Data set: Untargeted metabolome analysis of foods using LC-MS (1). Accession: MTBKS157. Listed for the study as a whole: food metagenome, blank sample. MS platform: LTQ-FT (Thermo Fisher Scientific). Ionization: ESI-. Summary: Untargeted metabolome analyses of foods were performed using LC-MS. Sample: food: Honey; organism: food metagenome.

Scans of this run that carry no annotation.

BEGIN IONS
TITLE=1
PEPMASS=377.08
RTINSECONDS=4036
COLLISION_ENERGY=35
113.02 129
125.18 104
143.13 178
160.99 942
171.09 62
179.00 999
206.88 105
214.81 90
220.77 300
224.19 278
237.62 127
239.35 86
247.96 72
251.09 106
258.59 207
268.69 80
272.15 66
275.07 92
281.04 97
285.15 153
286.89 209
305.03 154
306.55 85
313.54 67
317.29 258
320.33 144
331.11 209
332.14 61
333.11 98
335.37 131
340.53 224
341.17 597
343.39 83
349.22 148
358.34 602
359.18 739
END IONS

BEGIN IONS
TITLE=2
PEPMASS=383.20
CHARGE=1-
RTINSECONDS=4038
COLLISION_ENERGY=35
277.27 21
295.25 98
311.28 51
321.23 999
339.21 460
END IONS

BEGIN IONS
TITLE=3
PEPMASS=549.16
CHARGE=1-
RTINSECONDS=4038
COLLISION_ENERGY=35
304.99 24
341.32 41
369.27 29
387.41 26
472.42 22
477.15 67
484.82 38
489.27 59
503.31 999
505.28 29
530.48 32
END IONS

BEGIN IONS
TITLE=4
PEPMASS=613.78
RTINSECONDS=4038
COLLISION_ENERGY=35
271.35 95
289.17 254
326.99 101
354.36 210
358.47 88
367.28 148
383.30 174
414.59 90
417.52 93
427.14 117
437.11 217
449.35 311
452.29 116
468.24 136
478.24 398
483.41 331
494.49 95
518.47 454
523.25 337
529.34 107
540.88 162
542.31 325
547.28 180
555.53 480
558.87 168
568.01 717
569.04 357
570.01 449
581.38 282
585.73 200
586.65 302
591.48 556
595.15 926
596.15 999
598.52 107
613.91 112
END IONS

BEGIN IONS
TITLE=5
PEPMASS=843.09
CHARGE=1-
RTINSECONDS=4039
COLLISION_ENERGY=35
339.94 617
486.43 424
498.62 104
535.32 545
681.06 610
697.97 204
752.86 535
755.39 347
774.24 435
799.54 271
810.81 597
812.09 142
824.60 999
827.74 938
END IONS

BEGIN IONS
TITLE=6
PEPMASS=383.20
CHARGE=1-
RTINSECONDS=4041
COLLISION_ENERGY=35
278.33 21
295.38 81
296.23 97
311.35 71
312.30 61
321.23 818
322.34 999
339.29 461
340.37 431
END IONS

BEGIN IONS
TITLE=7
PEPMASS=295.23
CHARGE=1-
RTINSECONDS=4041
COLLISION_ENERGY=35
133.00 28
193.07 36
219.35 41
223.12 26
237.18 655
249.34 109
251.25 94
253.38 33
275.27 25
277.25 999
279.17 29
END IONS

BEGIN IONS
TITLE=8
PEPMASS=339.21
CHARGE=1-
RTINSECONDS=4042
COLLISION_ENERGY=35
183.05 28
277.39 20
293.18 23
295.32 999
321.18 85
END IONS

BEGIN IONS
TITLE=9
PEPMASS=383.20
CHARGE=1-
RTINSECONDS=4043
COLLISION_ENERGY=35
295.37 86
296.30 53
311.36 75
312.42 37
321.30 999
322.31 687
339.29 430
340.28 331
END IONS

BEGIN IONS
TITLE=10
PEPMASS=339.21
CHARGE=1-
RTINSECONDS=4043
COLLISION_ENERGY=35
295.26 999
321.21 67
END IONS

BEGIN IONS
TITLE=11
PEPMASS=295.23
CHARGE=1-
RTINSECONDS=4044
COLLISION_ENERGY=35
219.23 38
233.24 28
237.27 960
248.74 24
249.35 101
251.16 147
277.24 999
END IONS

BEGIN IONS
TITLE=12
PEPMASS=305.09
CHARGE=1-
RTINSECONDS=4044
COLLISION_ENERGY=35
96.94 89
98.83 58
100.91 75
112.90 253
115.08 48
119.11 49
124.99 284
126.94 306
130.86 51
138.96 105
141.10 78
142.90 775
153.15 47
158.85 142
161.05 419
168.98 44
171.00 82
174.93 85
178.99 157
185.02 59
197.07 104
209.02 73
215.05 280
227.05 84
236.98 44
245.13 232
251.45 163
258.96 50
261.18 137
263.20 68
275.16 185
276.95 99
285.24 73
286.26 934
287.24 999
288.35 70
END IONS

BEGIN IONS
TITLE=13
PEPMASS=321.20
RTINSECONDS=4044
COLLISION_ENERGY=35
275.26 43
277.22 999
303.25 64
END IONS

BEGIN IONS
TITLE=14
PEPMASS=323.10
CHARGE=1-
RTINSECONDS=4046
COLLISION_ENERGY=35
100.98 238
106.33 23
112.98 295
118.95 70
124.34 21
125.06 53
130.95 38
138.99 21
142.98 327
154.90 39
158.94 46
160.90 999
167.08 39
178.90 219
197.17 54
203.07 123
214.90 39
221.05 230
233.09 778
235.04 89
245.10 22
250.99 29
259.05 22
263.17 36
275.01 50
276.68 59
277.52 82
278.25 287
279.28 139
293.12 48
305.23 448
END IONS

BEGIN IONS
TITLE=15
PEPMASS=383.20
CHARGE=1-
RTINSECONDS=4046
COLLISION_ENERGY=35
277.34 24
295.31 73
296.31 44
311.33 61
321.29 999
322.25 341
339.24 393
340.27 174
END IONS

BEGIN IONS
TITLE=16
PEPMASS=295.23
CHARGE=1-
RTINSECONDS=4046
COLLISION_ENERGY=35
237.26 673
249.22 152
251.36 125
267.20 21
275.35 29
277.29 999
END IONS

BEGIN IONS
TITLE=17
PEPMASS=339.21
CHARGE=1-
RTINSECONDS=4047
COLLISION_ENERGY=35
295.29 999
321.22 43
END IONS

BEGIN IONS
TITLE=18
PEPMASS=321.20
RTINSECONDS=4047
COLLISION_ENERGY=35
275.23 42
277.23 999
303.31 56
END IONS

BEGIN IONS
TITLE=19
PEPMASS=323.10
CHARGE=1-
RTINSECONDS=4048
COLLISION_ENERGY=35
96.78 21
100.97 229
112.98 293
119.07 57
124.97 82
128.99 28
130.94 89
138.90 22
142.98 282
149.11 24
155.08 52
158.96 33
160.90 924
166.99 35
178.89 182
185.03 37
203.06 107
214.98 27
221.06 225
233.13 999
235.09 81
245.03 36
261.28 22
262.99 35
275.16 47
276.34 40
277.19 126
278.23 627
279.32 194
287.08 26
293.15 77
304.48 37
305.25 397
END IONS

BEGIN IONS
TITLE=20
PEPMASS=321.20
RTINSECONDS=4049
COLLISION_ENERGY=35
275.22 47
277.25 999
303.29 65
END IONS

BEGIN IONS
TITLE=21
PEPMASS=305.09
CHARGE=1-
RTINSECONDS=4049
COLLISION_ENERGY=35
88.84 89
97.04 93
100.96 41
112.90 257
114.79 39
119.02 59
124.89 210
126.82 69
128.87 54
130.99 74
137.06 50
141.13 92
143.02 609
149.15 39
152.90 74
161.06 189
174.98 54
178.85 87
185.11 47
187.02 116
197.22 55
215.06 141
231.15 53
233.00 91
238.93 57
245.15 115
257.05 120
259.11 54
260.79 78
269.06 109
275.06 178
277.13 57
285.39 112
286.25 999
287.17 911
288.26 43
END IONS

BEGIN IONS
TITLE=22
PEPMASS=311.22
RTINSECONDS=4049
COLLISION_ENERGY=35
183.05 187
184.04 30
185.04 27
197.04 29
249.15 27
267.20 94
275.26 28
283.26 28
293.26 999
311.28 33
END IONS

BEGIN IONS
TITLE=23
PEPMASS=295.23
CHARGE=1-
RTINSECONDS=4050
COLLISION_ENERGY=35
183.06 155
219.26 47
221.34 41
233.24 21
234.46 29
237.23 999
238.30 477
249.36 96
250.38 62
251.38 125
252.62 122
269.11 28
277.24 990
278.31 740
END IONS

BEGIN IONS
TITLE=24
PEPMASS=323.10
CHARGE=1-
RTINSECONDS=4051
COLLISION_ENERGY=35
100.95 224
112.94 286
118.92 54
124.90 95
128.84 24
130.99 42
137.08 22
142.96 237
154.93 32
160.97 999
166.95 65
178.84 105
197.04 24
203.08 100
215.15 48
221.07 219
233.02 935
235.15 74
255.08 27
261.31 50
263.05 44
275.11 65
276.26 28
277.17 106
278.26 636
279.38 220
292.65 25
293.28 37
305.15 516
END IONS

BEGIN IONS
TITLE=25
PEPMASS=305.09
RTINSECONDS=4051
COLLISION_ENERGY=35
96.97 40
100.93 84
107.11 28
111.08 40
112.99 155
118.98 93
124.99 159
126.99 136
139.10 132
143.00 616
155.02 88
159.16 40
161.07 245
167.05 125
169.04 32
171.07 37
177.01 42
178.98 120
182.96 43
184.94 60
197.04 50
203.00 38
215.14 187
230.32 35
233.10 60
240.98 36
245.07 46
257.20 75
259.20 47
261.17 320
261.92 67
269.04 75
275.02 74
277.18 104
286.18 999
287.19 947
END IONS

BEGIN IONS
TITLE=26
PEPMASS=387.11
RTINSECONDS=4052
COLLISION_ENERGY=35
161.10 50
178.89 21
201.27 24
219.30 23
241.19 27
247.35 39
255.21 20
265.25 21
282.47 27
285.30 62
287.39 21
298.65 47
307.35 45
312.65 31
313.59 68
322.46 150
323.25 81
324.41 246
325.39 96
327.11 36
340.58 179
341.25 999
342.34 91
343.12 119
344.02 27
351.23 70
368.43 72
369.32 442
371.33 33
END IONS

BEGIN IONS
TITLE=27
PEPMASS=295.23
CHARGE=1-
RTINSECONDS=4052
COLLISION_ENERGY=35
180.15 32
182.33 65
183.05 127
183.98 32
195.52 32
219.33 34
225.98 21
234.74 32
237.21 860
238.29 676
239.22 25
249.10 80
250.33 126
251.41 78
252.29 93
253.19 37
259.11 26
269.22 25
275.31 22
277.24 999
278.29 758
279.91 23
END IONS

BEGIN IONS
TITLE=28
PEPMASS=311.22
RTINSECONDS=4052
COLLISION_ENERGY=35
170.95 20
183.06 291
184.14 25
185.15 36
249.11 39
265.20 23
267.28 102
293.26 999
311.18 45
END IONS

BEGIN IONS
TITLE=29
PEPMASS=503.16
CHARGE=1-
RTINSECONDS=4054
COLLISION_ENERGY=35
178.85 487
193.12 82
199.07 105
213.10 106
217.31 88
221.09 138
262.96 217
281.05 100
323.11 682
333.66 58
341.31 318
357.34 79
378.49 92
383.14 175
385.39 110
407.20 124
409.54 145
413.14 151
428.90 65
431.38 154
441.20 205
442.19 151
445.40 80
454.39 209
457.31 857
458.57 110
459.42 150
460.29 127
466.18 113
467.17 128
468.15 127
472.54 188
483.62 118
484.47 223
485.29 999
486.49 85
END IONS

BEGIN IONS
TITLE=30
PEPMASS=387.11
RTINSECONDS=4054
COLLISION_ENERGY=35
138.09 21
139.06 26
183.02 33
201.16 41
255.28 60
262.93 28
271.21 21
285.31 25
287.15 35
297.35 27
299.49 25
307.52 102
311.02 47
313.34 32
315.38 34
322.56 83
323.45 61
324.32 127
325.43 68
327.44 24
329.33 27
341.05 999
342.33 247
343.26 115
344.48 28
348.95 33
350.86 33
351.52 21
353.13 20
357.33 21
368.73 244
369.43 299
371.30 27
END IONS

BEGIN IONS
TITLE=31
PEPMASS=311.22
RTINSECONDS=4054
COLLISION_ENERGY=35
182.97 261
184.02 55
197.06 40
209.23 38
247.10 23
249.32 57
263.05 24
265.28 31
267.15 146
275.24 29
293.22 999
311.22 53
END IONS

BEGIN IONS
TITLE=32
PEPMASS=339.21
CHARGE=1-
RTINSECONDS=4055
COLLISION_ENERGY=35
294.60 46
295.37 432
296.30 999
321.61 54
322.34 41
END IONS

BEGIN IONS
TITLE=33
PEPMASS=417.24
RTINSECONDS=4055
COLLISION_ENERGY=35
144.94 41
293.33 21
311.34 51
327.36 72
335.23 33
337.30 321
339.56 20
341.40 27
353.14 37
355.39 172
371.12 65
373.16 55
399.36 999
END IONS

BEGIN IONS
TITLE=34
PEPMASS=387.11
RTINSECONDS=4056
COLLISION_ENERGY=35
179.02 49
216.99 21
225.30 26
229.27 25
241.29 36
261.48 21
262.74 24
287.34 46
291.05 32
304.59 21
307.36 64
309.33 34
313.19 65
317.30 20
322.21 114
323.28 90
324.20 82
325.24 28
327.18 49
341.13 999
342.46 99
343.23 52
346.00 38
350.27 25
351.26 89
359.26 25
368.35 182
369.25 405
370.25 29
END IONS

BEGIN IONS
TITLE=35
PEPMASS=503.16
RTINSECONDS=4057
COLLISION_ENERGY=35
161.00 242
178.94 422
221.10 108
250.94 92
262.94 102
268.41 84
272.46 111
280.80 200
323.16 999
341.12 94
347.38 93
355.41 100
357.27 106
369.33 156
389.24 78
407.45 249
412.50 185
413.53 137
424.82 116
427.03 77
433.04 66
435.40 78
443.31 296
454.15 301
457.28 141
458.50 211
459.53 370
465.41 87
467.49 106
468.57 122
472.04 268
472.65 113
484.49 337
485.47 372
488.34 75
493.77 188
END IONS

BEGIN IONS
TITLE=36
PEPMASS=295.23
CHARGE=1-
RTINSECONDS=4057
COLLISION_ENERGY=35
113.03 26
139.85 23
183.14 277
193.33 62
195.99 25
197.00 24
206.23 30
206.88 23
208.92 32
210.34 26
219.30 46
221.31 23
222.28 25
223.29 79
234.43 27
237.16 666
238.36 556
249.39 41
250.24 37
252.09 167
255.11 22
269.03 52
275.46 33
276.15 28
277.38 999
278.36 907
281.89 38
291.17 29
END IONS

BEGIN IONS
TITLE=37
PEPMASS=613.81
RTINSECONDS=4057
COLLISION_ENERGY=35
253.24 108
260.98 226
311.38 105
330.96 165
337.29 212
343.15 102
356.97 119
368.43 106
393.30 319
433.77 205
439.12 169
457.17 126
464.01 694
481.81 255
487.30 232
493.18 722
494.98 136
497.66 136
503.28 193
511.13 162
514.15 451
517.43 597
529.99 135
545.53 102
551.47 407
553.05 183
554.45 129
567.37 251
569.18 625
570.37 109
575.85 336
577.31 266
583.66 300
586.41 89
595.52 999
596.33 354
END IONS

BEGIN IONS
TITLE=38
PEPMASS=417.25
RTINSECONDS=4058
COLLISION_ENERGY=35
144.98 39
237.22 25
287.14 23
311.42 27
327.42 35
337.38 478
344.99 27
348.96 36
353.02 23
355.34 243
371.29 121
373.27 65
381.32 33
399.21 999
400.23 22
END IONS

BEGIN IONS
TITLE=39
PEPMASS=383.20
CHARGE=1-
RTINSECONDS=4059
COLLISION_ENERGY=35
277.35 25
295.25 94
311.30 61
321.26 999
339.32 436
END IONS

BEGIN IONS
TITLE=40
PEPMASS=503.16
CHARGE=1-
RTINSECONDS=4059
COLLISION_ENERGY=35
142.97 75
161.06 78
167.01 34
179.07 181
221.07 168
262.93 128
269.42 38
280.79 77
305.48 116
321.25 47
323.18 999
327.40 61
339.19 91
341.17 95
377.50 99
381.38 32
387.26 30
393.30 63
398.77 50
401.24 70
409.98 96
411.63 95
413.33 47
416.16 50
425.31 41
431.09 81
442.44 37
444.57 33
446.58 43
457.34 439
459.14 449
465.24 36
472.45 220
475.38 46
476.44 54
485.18 177
END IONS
